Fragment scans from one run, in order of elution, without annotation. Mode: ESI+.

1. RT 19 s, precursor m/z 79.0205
Masse 46.9944 Int. 10; Masse 48.9736 Int. 6; Masse 61.0107 Int. 5; Masse 62.0178 Int. 8; Masse 62.9899 Int. 5; Masse 63.9971 Int. 100; Masse 79.0203 Int. 40

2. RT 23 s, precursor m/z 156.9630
Masse 60.9862 Int. 31; Masse 63.0015 Int. 8; Masse 63.9974 Int. 8; Masse 72.9859 Int. 55; Masse 78.9968 Int. 9; Masse 79.0213 Int. 18; Masse 82.9984 Int. 9; Masse 92.9330 Int. 8; Masse 103.0572 Int. 11; Masse 106.9928 Int. 25; Masse 114.0133 Int. 7; Masse 115.9678 Int. 10; Masse 116.9763 Int. 100; Masse 134.9874 Int. 9; Masse 138.9519 Int. 17; Masse 148.9603 Int. 7; Masse 152.9966 Int. 9; Masse 156.9628 Int. 15

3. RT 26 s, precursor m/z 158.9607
Masse 60.9860 Int. 12; Masse 63.0012 Int. 12; Masse 63.9971 Int. 10; Masse 72.9363 Int. 28; Masse 72.9859 Int. 100; Masse 78.0406 Int. 12; Masse 79.0210 Int. 6; Masse 79.9824 Int. 10; Masse 80.9804 Int. 7; Masse 85.0772 Int. 7; Masse 88.9921 Int. 20; Masse 96.0892 Int. 8; Masse 99.9368 Int. 8; Masse 106.9937 Int. 22; Masse 116.9761 Int. 53; Masse 117.9797 Int. 13; Masse 130.0661 Int. 48; Masse 131.0706 Int. 5

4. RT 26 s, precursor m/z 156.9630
Masse 60.9872 Int. 4; Masse 63.0016 Int. 5; Masse 72.9855 Int. 47; Masse 79.0208 Int. 20; Masse 88.9826 Int. 5; Masse 106.9632 Int. 6; Masse 106.9924 Int. 11; Masse 116.9762 Int. 100; Masse 134.9856 Int. 5; Masse 138.9525 Int. 9; Masse 156.9625 Int. 4

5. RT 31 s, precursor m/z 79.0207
Masse 46.9940 Int. 6; Masse 61.0106 Int. 11; Masse 62.0180 Int. 5; Masse 62.9894 Int. 8; Masse 63.9972 Int. 100; Masse 79.0208 Int. 49

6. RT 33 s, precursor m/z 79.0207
Masse 61.0103 Int. 13; Masse 62.0184 Int. 5; Masse 63.9974 Int. 100; Masse 79.0210 Int. 42

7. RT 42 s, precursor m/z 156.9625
Masse 60.9866 Int. 22; Masse 62.0189 Int. 10; Masse 63.0011 Int. 25; Masse 72.9866 Int. 55; Masse 79.0207 Int. 17; Masse 88.9819 Int. 7; Masse 88.9913 Int. 15; Masse 96.9886 Int. 12; Masse 98.0610 Int. 7; Masse 100.9926 Int. 10; Masse 106.9916 Int. 38; Masse 116.9336 Int. 7; Masse 116.9764 Int. 100; Masse 120.9605 Int. 7; Masse 124.9748 Int. 10; Masse 130.0653 Int. 15; Masse 134.9879 Int. 10; Masse 148.9603 Int. 8

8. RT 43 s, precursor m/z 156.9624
Masse 60.9751 Int. 5; Masse 63.0018 Int. 20; Masse 63.9979 Int. 5; Masse 72.9851 Int. 27; Masse 79.0203 Int. 15; Masse 106.9914 Int. 14; Masse 116.9761 Int. 100; Masse 130.0677 Int. 6; Masse 138.9522 Int. 9; Masse 156.9624 Int. 7

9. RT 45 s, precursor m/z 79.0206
Masse 46.9937 Int. 5; Masse 61.0100 Int. 10; Masse 62.0182 Int. 10; Masse 62.9891 Int. 5; Masse 63.9970 Int. 100; Masse 79.0203 Int. 52

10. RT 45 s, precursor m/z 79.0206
Masse 61.0100 Int. 19; Masse 62.0180 Int. 9; Masse 62.9890 Int. 6; Masse 63.9971 Int. 100; Masse 79.0205 Int. 42

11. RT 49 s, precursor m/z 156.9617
Masse 53.9377 Int. 15; Masse 60.9859 Int. 59; Masse 61.0083 Int. 12; Masse 63.9972 Int. 13; Masse 67.9738 Int. 18; Masse 72.9853 Int. 76; Masse 79.0213 Int. 57; Masse 84.9633 Int. 11; Masse 86.9334 Int. 14; Masse 88.9804 Int. 21; Masse 88.9914 Int. 24; Masse 106.9909 Int. 65; Masse 115.9666 Int. 12; Masse 116.9774 Int. 100; Masse 130.0676 Int. 11; Masse 133.9825 Int. 13; Masse 138.9497 Int. 14; Masse 156.9589 Int. 14

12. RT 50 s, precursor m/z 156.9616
Masse 60.9876 Int. 6; Masse 72.9857 Int. 26; Masse 78.9841 Int. 11; Masse 79.0206 Int. 14; Masse 99.0304 Int. 4; Masse 100.9925 Int. 5; Masse 106.9920 Int. 18; Masse 116.9770 Int. 100; Masse 130.0662 Int. 8; Masse 138.9625 Int. 6; Masse 147.9636 Int. 4; Masse 156.9623 Int. 4

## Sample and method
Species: Pseudomonas aeruginosa
MS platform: timsTOF Pro
Material: bacterial cell pellet
Strain: isolate ESP067
Time: grown to OD600 about 2
Extract: methanol
Method: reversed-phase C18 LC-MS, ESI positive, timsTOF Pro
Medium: LB medium
Data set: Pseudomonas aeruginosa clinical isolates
